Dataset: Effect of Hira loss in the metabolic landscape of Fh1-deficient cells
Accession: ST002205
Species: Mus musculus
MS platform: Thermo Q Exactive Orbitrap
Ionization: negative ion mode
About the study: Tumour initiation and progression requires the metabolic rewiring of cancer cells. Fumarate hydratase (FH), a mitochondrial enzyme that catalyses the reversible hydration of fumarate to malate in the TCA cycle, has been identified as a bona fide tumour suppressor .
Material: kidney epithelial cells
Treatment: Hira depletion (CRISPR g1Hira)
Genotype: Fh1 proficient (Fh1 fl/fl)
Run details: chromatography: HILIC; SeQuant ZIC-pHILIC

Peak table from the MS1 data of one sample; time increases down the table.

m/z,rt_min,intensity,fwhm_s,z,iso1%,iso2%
241.072,11.38,1.8e5,24,-,-,-
132.868,11.38,1.4e5,15,-,-,-
103.040,11.38,1.4e5,25,-,-,-
134.865,11.38,1.0e5,16,-,-,-
229.012,11.38,9.1e4,8,-,-,-
323.029,11.40,5.8e5,12,1,11,-
251.004,11.40,3.4e5,7,-,-,-
335.080,11.40,1.7e5,10,-,-,-
250.008,11.40,9.7e4,9,-,-,-
235.954,11.40,9.4e4,6,-,-,-
222.792,11.40,9.2e4,26,-,-,-
130.088,11.42,7.5e5,19,-,-,-
328.981,11.42,2.8e5,7,-,-,-
100.986,11.42,2.6e5,67,-,-,-
252.885,11.42,1.2e5,9,-,-,-
219.165,11.42,9.6e4,22,-,-,-
324.946,11.44,1.1e6,7,-,-,-
228.958,11.44,5.1e5,7,-,-,-
342.957,11.44,3.1e5,6,-,-,-
173.009,11.44,1.8e5,10,-,-,-
402.923,11.44,1.5e5,7,-,-,-
558.066,11.44,1.5e5,13,-,-,-
123.057,11.44,1.5e5,32,-,-,-
446.092,11.44,1.5e5,8,-,-,-
268.740,11.44,1.3e5,29,-,-,-
420.934,11.44,1.3e5,6,-,-,-
254.883,11.44,1.2e5,8,-,-,-
302.029,11.44,1.2e5,6,-,-,-
325.945,11.44,1.1e5,6,-,-,-
317.029,11.46,5.9e5,7,-,-,-
341.005,11.46,4.2e5,7,-,-,-
313.045,11.46,3.1e5,8,-,-,-
360.017,11.46,2.5e5,7,-,-,-
266.741,11.46,1.5e5,31,-,-,-
493.028,11.46,1.1e5,6,-,-,-
398.956,11.47,7.8e5,6,-,-,-
268.917,11.47,2.8e5,9,-,-,-
354.061,11.47,1.1e5,7,-,-,-
357.000,11.47,1.1e5,6,-,-,-
248.958,11.47,9.3e4,5,-,-,-
309.006,11.49,4.5e5,9,-,-,-
380.946,11.49,1.6e5,7,-,-,-
201.017,11.49,1.3e5,12,-,-,-
416.967,11.49,1.1e5,6,-,-,-
266.968,11.49,9.7e4,5,-,-,-
419.012,11.49,9.1e4,5,-,-,-
151.521,11.51,3.0e5,9,-,-,-
393.096,11.51,2.9e5,12,-,-,-
684.053,11.51,2.2e5,7,-,-,-
517.114,11.51,1.9e5,12,-,-,-
817.112,11.51,1.8e5,9,-,-,-
380.028,11.51,1.8e5,8,-,-,-
211.026,11.51,1.2e5,8,-,-,-
604.131,11.51,9.9e4,8,-,-,-
155.108,11.51,9.6e4,34,-,-,-
710.050,11.51,9.1e4,9,-,-,-
315.013,11.53,1.2e6,10,1,12,-
194.997,11.53,5.7e5,10,-,-,-
421.066,11.53,5.6e5,7,-,-,-
120.981,11.53,3.5e5,9,-,-,-
232.011,11.53,3.3e5,10,-,-,-
632.072,11.53,1.1e5,8,-,-,-
632.101,11.53,9.8e4,6,-,-,-
130.096,11.53,9.8e4,25,-,-,-
443.048,11.53,9.1e4,8,-,-,-
288.007,11.55,1.9e5,12,-,-,-
421.118,11.55,1.7e5,13,-,-,-
145.008,11.55,1.6e5,7,-,-,-
789.142,11.55,1.3e5,10,-,-,-
107.934,11.55,1.2e5,35,-,-,-
99.009,11.57,5.9e5,10,-,-,-
628.058,11.57,2.2e5,14,-,-,-
80.965,11.61,2.8e5,5,-,-,-
344.977,11.61,2.0e5,8,-,-,-
402.923,11.61,9.6e4,9,-,-,-
613.142,11.63,1.0e6,9,1,23,-
145.010,11.63,1.6e5,7,-,-,-
178.816,11.63,1.3e5,34,-,-,-
90.971,11.63,9.1e4,30,-,-,-
105.936,11.65,2.4e5,37,-,-,-
375.034,11.65,1.4e5,7,-,-,-
130.999,11.65,1.1e5,10,-,-,-
322.045,11.65,8.9e4,12,-,-,-
103.999,11.67,8.1e5,13,-,-,-
304.062,11.67,1.2e5,13,-,-,-
318.980,11.67,9.4e4,7,-,-,-
260.089,11.69,1.2e6,8,1,11,-
93.035,11.69,1.1e6,71,-,-,-
233.078,11.69,1.0e6,7,-,-,-
80.965,11.69,3.4e5,8,-,-,-
145.062,11.69,2.7e5,15,-,-,-
95.980,11.69,2.5e5,46,-,-,-
343.068,11.69,1.9e5,32,-,-,-
328.059,11.69,1.5e5,9,-,-,-
326.125,11.69,1.2e5,7,-,-,-
234.063,11.69,1.0e5,6,-,-,-
342.957,11.69,9.9e4,9,-,-,-
132.868,11.69,9.3e4,9,-,-,-
296.115,11.69,9.1e4,8,-,-,-
172.958,11.71,1.1e6,7,-,-,-
